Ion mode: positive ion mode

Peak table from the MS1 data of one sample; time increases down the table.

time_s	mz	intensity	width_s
1031	659.633	7.6e1	3
1031	744.585	7.2e1	5
1031	707.500	7.1e1	5
1031	369.321	5.7e1	8
1031	215.132	5.0e1	3
1032	709.523	1.5e2	7
1032	489.416	1.4e2	3
1032	335.283	1.2e2	56
1032	663.653	1.0e2	7
1032	752.522	7.7e1	6
1033	596.510	1.2e2	5
1033	655.577	1.2e2	8
1033	683.582	1.1e2	3
1033	582.486	1.0e2	7
1033	541.442	1.0e2	6
1033	273.172	9.7e1	28
1033	554.450	8.8e1	6
1033	489.334	7.6e1	9
1033	539.432	7.3e1	4
1033	533.357	6.4e1	4
1033	542.564	6.1e1	4
1033	647.610	1.7e2	6
1033	599.517	1.6e2	8
1033	668.608	1.6e2	10
1033	422.377	1.1e2	13
1033	366.325	1.1e2	14
1033	702.686	9.7e1	8
1033	426.404	9.0e1	29
1033	738.643	8.6e1	4
1033	661.522	8.1e1	5
1033	384.354	5.9e1	9
1033	416.321	4.6e1	4
1034	451.400	1.7e2	20
1034	481.447	1.5e2	21
1034	462.404	1.3e2	46
1034	420.348	1.2e2	9
1034	616.469	9.2e1	11
1034	705.531	8.4e1	4
1034	403.312	7.9e1	4
1034	788.615	7.6e1	10
1034	705.699	6.7e1	3
1034	755.645	6.4e1	7
1034	428.424	5.4e1	18
1034	493.448	1.6e2	20
1034	557.474	1.6e2	6
1034	623.618	1.5e2	6
1034	613.541	1.5e2	2
1034	408.359	1.2e2	34
1034	555.451	1.2e2	7
1034	397.347	1.1e2	13
1034	460.377	1.0e2	4
1034	714.685	9.5e1	5
1034	470.472	8.9e1	6
1034	693.683	8.1e1	5
1034	553.439	7.7e1	7
1034	802.625	5.7e1	6
1034	681.705	5.3e1	5
1035	633.606	1.7e2	8
1035	686.643	1.6e2	4
1035	658.515	1.5e2	20
1035	649.635	1.3e2	8
1035	498.505	1.3e2	34
1035	497.478	1.2e2	10
1035	488.410	1.2e2	3
1035	611.625	1.2e2	12
1035	715.627	1.1e2	6
1035	652.559	1.0e2	8
1035	446.355	9.6e1	9
1035	610.521	8.1e1	4
1035	457.356	7.5e1	24
1035	406.341	7.1e1	32
1035	570.610	6.9e1	6
1035	432.361	5.7e1	4
1035	761.590	5.4e1	4
1035	498.405	1.7e2	44
1035	477.421	1.6e2	3
1035	490.431	1.5e2	5
1035	666.676	1.3e2	4
1035	405.321	1.3e2	26
1035	497.382	6.8e1	6
1035	664.460	6.4e1	2
1035	717.708	4.1e1	6
1036	658.625	1.6e2	27
1036	688.658	1.5e2	6
1036	692.699	1.1e2	5
1036	677.668	1.1e2	4
1036	470.466	1.1e2	5
1036	217.111	7.9e1	18
1036	215.130	3.8e1	3
1036	690.669	1.7e2	7
1036	626.559	1.6e2	5
1036	424.382	1.6e2	5
1036	584.505	1.6e2	8
1036	609.619	1.3e2	3
1036	511.505	1.3e2	3
1036	486.411	9.9e1	4
1036	653.671	7.9e1	4
1036	528.553	6.7e1	4
1036	533.364	6.5e1	6
1036	743.586	6.5e1	5
1036	427.402	5.7e1	6
1036	500.522	5.1e1	4
1037	698.219	1.5e2	8
1037	641.559	1.4e2	16
1037	429.322	1.1e2	25
1037	500.515	6.2e1	6
1037	744.726	5.2e1	6
1037	595.597	1.7e2	12
1037	420.349	9.8e1	8
1037	409.357	8.5e1	11
1037	688.197	7.8e1	8
1037	336.294	4.9e1	6
1037	701.217	4.5e1	3
1038	501.417	1.2e2	18
1038	474.403	1.1e2	29
1038	568.471	1.1e2	19
1038	421.352	1.1e2	5
1038	665.680	8.5e1	7
1038	745.600	8.3e1	4
1038	527.540	8.1e1	18
1038	403.306	7.1e1	8
1038	418.342	5.8e1	9
1038	678.678	1.7e2	9
1038	619.594	1.6e2	4
1038	467.431	1.5e2	14
1038	488.416	1.2e2	6
1038	696.609	1.1e2	7
1038	645.609	1.1e2	6
1038	680.695	9.5e1	6
1038	689.541	9.3e1	13
1038	747.579	8.2e1	4
1038	582.474	7.8e1	6
1038	433.356	7.8e1	10
1038	707.515	6.6e1	6
1039	617.570	1.6e2	3
1039	587.517	1.5e2	6
1039	407.340	1.3e2	33
1039	570.587	7.6e1	4
1039	689.675	7.3e1	16
1039	920.718	6.4e1	4
1039	481.449	1.5e2	14
1039	637.645	1.2e2	8
1039	497.488	1.2e2	11
1039	727.636	1.1e2	7
1039	394.343	1.1e2	26
1039	663.662	1.0e2	4
1039	567.460	8.2e1	13
1039	660.508	7.5e1	7
1039	716.558	6.7e1	3
1039	514.526	5.8e1	4
1039	992.766	4.7e1	3
1040	476.420	1.6e2	29
1040	728.646	1.4e2	4
1040	498.498	1.3e2	5
1040	610.527	1.1e2	6
1040	948.716	7.3e1	8
1040	705.694	6.9e1	5
1040	703.686	6.4e1	6
1040	402.299	6.4e1	7
1040	790.597	6.2e1	6
1040	998.288	4.8e1	3
1040	349.298	4.2e1	3
1040	658.617	1.7e2	4
1040	623.627	1.3e2	7
1040	675.655	9.1e1	3
1040	718.704	7.8e1	2
1040	717.562	7.4e1	20
1040	723.610	7.0e1	7
1040	382.340	5.9e1	11
1040	730.719	5.8e1	8
1040	953.679	5.0e1	5
1041	477.422	1.6e2	10
1041	682.620	1.4e2	15
1041	688.538	1.3e2	11
1041	415.311	9.6e1	8
1041	435.375	8.6e1	4
1041	434.377	8.4e1	9
1041	693.504	7.9e1	4
1041	458.372	6.7e1	11
1041	444.349	6.5e1	4
1041	542.562	5.7e1	5
1041	699.606	1.7e2	5
1041	424.379	1.7e2	30
1041	559.495	1.5e2	12
1041	647.602	1.5e2	6
1041	627.546	1.5e2	8
1041	597.495	1.2e2	8
1041	421.356	1.1e2	28
1041	639.530	1.0e2	4
1041	716.703	1.0e2	3
1041	540.438	9.3e1	6
1041	747.573	8.5e1	3
1041	612.177	8.2e1	7
1041	910.668	7.6e1	3
1041	598.628	7.2e1	7
1041	753.639	6.4e1	4
1041	934.707	5.8e1	5
1041	780.672	5.5e1	5
1042	654.595	1.7e2	11
1042	629.573	1.1e2	4
1042	919.703	7.7e1	4
1042	759.598	7.5e1	3
1042	798.675	5.7e1	5
1042	469.413	1.7e2	4
1042	504.456	1.7e2	2
1042	525.516	1.6e2	17
1042	690.664	1.5e2	3
1042	512.415	1.5e2	26
1042	904.703	1.3e2	9
1042	711.600	8.6e1	7
1042	754.666	7.6e1	3
1042	866.648	6.7e1	4
1042	761.599	5.4e1	8
1043	516.443	1.4e2	4
1043	613.523	1.3e2	5
1043	555.463	1.2e2	8
1043	655.576	1.2e2	4
1043	745.581	8.3e1	6
1043	651.548	7.8e1	3
1043	354.295	6.7e1	13
1043	717.695	5.7e1	9
1043	702.684	1.3e2	15
1043	703.558	1.1e2	8
1043	713.615	1.1e2	8
1043	417.321	1.0e2	9
1043	822.624	8.1e1	5
1043	368.312	6.0e1	6
1043	392.313	5.8e1	11
1043	352.310	5.8e1	8
1043	811.653	4.8e1	4
1044	821.597	1.3e2	3
1044	671.574	1.1e2	4
1044	436.394	1.1e2	10
1044	683.589	1.1e2	6
1044	832.234	7.4e1	5
1044	752.669	6.7e1	8
1044	775.614	6.1e1	3
1044	694.501	4.3e1	5
1044	511.498	1.5e2	31
1044	638.652	1.5e2	7
1044	459.361	1.2e2	11
1044	554.453	8.8e1	10
1044	723.623	7.6e1	6
1044	457.362	6.5e1	4
1044	830.662	6.3e1	6
1045	688.668	1.4e2	17
1045	596.510	1.1e2	5
1045	583.599	1.1e2	13
1045	744.587	9.0e1	8
1045	786.638	8.1e1	10
1045	747.582	7.5e1	6
1045	687.651	6.1e1	4
1045	832.660	5.3e1	3
1045	384.357	5.1e1	8
1045	658.619	1.5e2	5
1045	637.628	1.4e2	7
1045	439.403	1.2e2	4
1045	420.355	1.1e2	5
1045	338.343	8.8e1	10
1045	383.342	8.3e1	10
1045	763.536	6.7e1	4
1046	503.431	1.5e2	10
1046	629.558	1.4e2	7
1046	661.637	1.1e2	6
1046	409.353	1.1e2	5
1046	597.611	1.1e2	4
1046	788.623	7.5e1	8
1046	832.239	7.5e1	13
1046	426.410	7.3e1	6
1046	833.246	6.9e1	13
1046	917.675	6.9e1	9
1046	428.421	6.2e1	18
1046	536.172	5.0e1	5
1046	291.260	4.8e1	13
1046	672.638	1.5e2	5
1046	497.478	1.4e2	5
1046	515.431	1.3e2	17
1046	701.602	1.3e2	5
1046	777.562	1.0e2	6
1046	533.375	8.0e1	5
1046	751.534	6.7e1	6
1046	690.529	6.3e1	7
1046	352.305	5.8e1	4
1046	759.609	5.7e1	6
1046	905.717	5.6e1	5
1046	511.397	5.6e1	5
1046	750.525	5.5e1	5
1046	693.708	5.0e1	7
1046	499.514	4.9e1	3
1047	495.456	1.7e2	4
1047	643.564	1.6e2	7
1047	498.399	1.5e2	4
1047	690.683	1.5e2	13
1047	541.549	1.0e2	14
1047	425.385	9.3e1	7
1047	555.570	9.1e1	6
1047	611.635	8.9e1	6
1047	584.608	8.8e1	5
1047	217.110	7.9e1	11
1047	406.335	6.5e1	4
1047	660.496	6.3e1	4
1047	613.529	1.7e2	11
1047	663.650	1.4e2	10
1047	733.549	1.4e2	2
1047	793.571	1.3e2	4
1047	453.418	1.2e2	6
1047	713.630	1.0e2	4
1047	486.406	9.8e1	5
1047	569.583	9.2e1	14
1047	732.730	7.1e1	21
1048	539.533	1.6e2	21
1048	585.499	1.6e2	3
1048	479.438	1.4e2	3
1048	583.485	1.2e2	20
1048	726.635	1.2e2	6
1048	740.644	1.2e2	9
1048	470.468	1.2e2	12
1048	666.687	1.1e2	7
1048	394.342	1.0e2	19
1048	425.378	9.7e1	9
1048	691.674	7.6e1	4
1048	685.203	7.3e1	9
1048	412.390	6.9e1	5
1048	920.717	6.4e1	8
1048	467.431	1.5e2	11
1048	689.527	1.4e2	3
1048	436.388	1.1e2	5
1048	675.654	8.5e1	7
1048	745.598	8.3e1	6
1049	654.582	1.7e2	4
1049	623.626	1.3e2	12
1049	631.591	1.3e2	12
1049	702.541	1.2e2	12
1049	677.666	9.2e1	13
1049	718.713	9.1e1	12
1049	789.613	6.2e1	13
1049	718.558	5.8e1	7
1049	418.339	5.6e1	4
1049	491.432	1.6e2	25
1049	701.586	1.3e2	4
1049	645.616	1.1e2	6
1049	669.581	1.1e2	6
1049	625.538	9.9e1	3
1049	756.653	8.9e1	4
1049	403.309	5.9e1	10
1049	780.672	5.6e1	4
1049	802.639	5.6e1	4
1049	766.684	5.3e1	3
1050	575.532	1.7e2	6
1050	692.699	1.1e2	11
1050	617.477	1.0e2	9
1050	335.282	1.0e2	5
1050	645.494	9.3e1	5
1050	435.375	8.8e1	10
1050	398.369	8.0e1	11
1050	427.407	6.5e1	8
1050	834.243	6.1e1	18
1050	505.442	1.7e2	4
1050	498.409	1.7e2	5
1050	559.489	1.6e2	3
1050	611.515	1.1e2	4
1050	716.695	1.1e2	9
1050	679.670	1.0e2	3
1050	448.385	1.0e2	4
1050	672.523	8.9e1	4
1050	732.582	8.6e1	6
1050	483.378	8.4e1	3
1050	786.652	8.0e1	4
1050	471.371	7.8e1	7
1050	747.573	7.7e1	5
1050	368.317	5.4e1	4
1051	712.623	1.4e2	5
1051	395.340	1.3e2	33
1051	439.399	1.3e2	22
1051	540.450	1.0e2	4
1051	533.365	7.2e1	7
1051	513.522	6.4e1	6
1051	430.334	6.2e1	14
1051	791.612	6.1e1	7
1051	610.187	5.3e1	3
1051	635.623	1.6e2	4
1051	712.633	1.5e2	14
1051	543.450	1.4e2	8
1051	637.635	1.4e2	5
1051	627.547	1.4e2	8
1051	666.677	1.2e2	3
1051	366.325	1.2e2	16
1051	498.507	1.1e2	6
1051	555.453	9.8e1	4
1051	393.323	9.6e1	7
1051	745.586	9.2e1	6
1051	623.532	8.2e1	3
1051	577.402	6.2e1	4
1052	609.610	1.4e2	6
1052	415.307	9.2e1	10
1052	724.650	8.9e1	7
1052	625.648	7.9e1	9
1052	637.526	7.7e1	6
1052	385.350	5.3e1	4
1052	746.743	4.3e1	6
